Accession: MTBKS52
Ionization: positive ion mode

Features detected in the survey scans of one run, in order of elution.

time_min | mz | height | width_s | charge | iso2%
15.26 | 518.480 | 1.8e1 | 6 | - | -
15.26 | 154.976 | 1.7e1 | 3 | - | -
15.26 | 639.158 | 1.6e1 | 6 | - | -
15.27 | 566.570 | 4.2e1 | 13 | - | -
15.27 | 508.497 | 3.4e1 | 12 | - | -
15.27 | 534.506 | 2.9e1 | 6 | - | -
15.27 | 103.959 | 1.7e1 | 7 | - | -
15.27 | 265.111 | 1.6e1 | 3 | - | -
15.28 | 523.515 | 2.2e1 | 7 | - | -
15.28 | 674.677 | 1.8e1 | 5 | - | -
15.28 | 635.631 | 1.7e1 | 5 | - | -
15.29 | 578.574 | 3.9e1 | 9 | - | -
15.29 | 580.593 | 3.4e1 | 9 | - | -
15.29 | 138.982 | 3.0e1 | 5 | - | -
15.29 | 602.568 | 2.7e1 | 4 | - | -
15.29 | 506.478 | 2.4e1 | 3 | - | -
15.29 | 600.551 | 1.9e1 | 4 | - | -
15.29 | 308.303 | 1.6e1 | 4 | - | -
15.29 | 137.972 | 1.6e1 | 8 | - | -
15.29 | 509.483 | 1.5e1 | 3 | - | -
15.30 | 101.510 | 3.8e1 | 41 | - | -
15.30 | 606.607 | 3.3e1 | 6 | - | -
15.30 | 618.601 | 2.9e1 | 7 | - | -
15.30 | 565.547 | 2.1e1 | 5 | - | -
15.30 | 447.263 | 2.0e1 | 6 | - | -
15.30 | 973.551 | 1.6e1 | 4 | - | -
15.31 | 594.602 | 4.5e1 | 8 | - | -
15.31 | 608.614 | 4.1e1 | 10 | - | -
15.31 | 142.997 | 4.0e1 | 4 | - | -
15.31 | 496.488 | 3.1e1 | 7 | - | -
15.31 | 554.561 | 2.6e1 | 4 | - | -
15.31 | 337.276 | 1.5e1 | 5 | - | -
15.31 | 519.146 | 6.5e1 | 4 | 1 | 52
15.31 | 538.542 | 5.1e1 | 5 | - | -
15.31 | 265.259 | 3.7e1 | 4 | - | -
15.31 | 339.297 | 3.4e1 | 5 | - | -
15.31 | 636.649 | 2.7e1 | 10 | - | -
15.31 | 626.277 | 2.2e1 | 3 | - | -
15.32 | 829.531 | 5.2e1 | 5 | - | -
15.32 | 113.968 | 4.3e1 | 46 | - | -
15.32 | 537.161 | 3.8e1 | 3 | - | -
15.32 | 575.113 | 3.3e1 | 5 | - | -
15.32 | 101.014 | 3.1e1 | 4 | - | -
15.32 | 582.597 | 3.0e1 | 8 | - | -
15.32 | 625.269 | 2.2e1 | 4 | - | -
15.32 | 509.496 | 2.1e1 | 9 | - | -
15.32 | 676.680 | 2.0e1 | 5 | - | -
15.32 | 541.201 | 1.9e1 | 6 | - | -
15.32 | 102.509 | 1.6e1 | 3 | - | -
15.33 | 138.983 | 3.1e1 | 6 | - | -
15.33 | 560.528 | 2.9e1 | 12 | - | -
15.33 | 572.517 | 2.4e1 | 7 | - | -
15.33 | 632.624 | 2.3e1 | 5 | - | -
15.33 | 549.524 | 2.1e1 | 7 | - | -
15.33 | 661.666 | 1.5e1 | 6 | - | -
15.34 | 592.590 | 4.2e1 | 7 | - | -
15.34 | 113.967 | 3.5e1 | 7 | - | -
15.34 | 481.339 | 2.7e1 | 3 | - | -
15.34 | 660.654 | 2.1e1 | 12 | - | -
15.34 | 156.994 | 1.9e1 | 6 | - | -
15.35 | 534.512 | 2.9e1 | 6 | - | -
15.35 | 648.646 | 2.4e1 | 4 | - | -
15.35 | 270.283 | 1.9e1 | 3 | - | -
15.35 | 465.263 | 1.6e1 | 8 | - | -
15.35 | 663.670 | 1.6e1 | 4 | - | -
15.36 | 158.968 | 3.1e1 | 7 | - | -
15.36 | 582.602 | 3.0e1 | 5 | - | -
15.36 | 547.523 | 2.1e1 | 12 | - | -
15.36 | 664.698 | 2.0e1 | 5 | - | -
15.36 | 137.966 | 1.9e1 | 6 | - | -
15.36 | 546.509 | 2.3e1 | 4 | - | -
15.36 | 609.622 | 1.6e1 | 5 | - | -
15.36 | 617.593 | 1.4e1 | 5 | - | -
15.37 | 524.520 | 4.6e1 | 18 | - | -
15.37 | 313.279 | 3.0e1 | 5 | - | -
15.37 | 579.570 | 2.4e1 | 6 | - | -
15.37 | 583.592 | 1.7e1 | 7 | - | -
15.37 | 575.539 | 1.6e1 | 13 | - | -
15.37 | 700.671 | 1.5e1 | 7 | - | -
15.38 | 604.596 | 3.6e1 | 5 | - | -
15.38 | 642.594 | 2.1e1 | 5 | - | -
15.38 | 154.978 | 1.9e1 | 5 | - | -
15.38 | 656.610 | 1.6e1 | 5 | - | -
15.38 | 611.644 | 1.5e1 | 8 | - | -
15.39 | 594.595 | 4.1e1 | 6 | - | -
15.39 | 101.012 | 3.2e1 | 13 | - | -
15.39 | 607.608 | 2.7e1 | 12 | - | -
15.39 | 619.609 | 1.8e1 | 8 | - | -
15.39 | 101.967 | 1.4e1 | 15 | - | -
15.40 | 141.001 | 5.9e1 | 3 | - | -
15.40 | 620.612 | 4.1e1 | 10 | - | -
15.40 | 245.887 | 3.6e1 | 4 | - | -
15.40 | 632.614 | 3.4e1 | 5 | - | -
15.40 | 520.493 | 3.3e1 | 5 | - | -
15.40 | 553.559 | 2.2e1 | 6 | - | -
15.40 | 635.640 | 1.9e1 | 4 | - | -
15.40 | 535.515 | 1.5e1 | 5 | - | -
15.41 | 524.526 | 4.8e1 | 8 | - | -
15.41 | 572.530 | 2.7e1 | 13 | - | -
15.41 | 140.966 | 2.7e1 | 5 | - | -
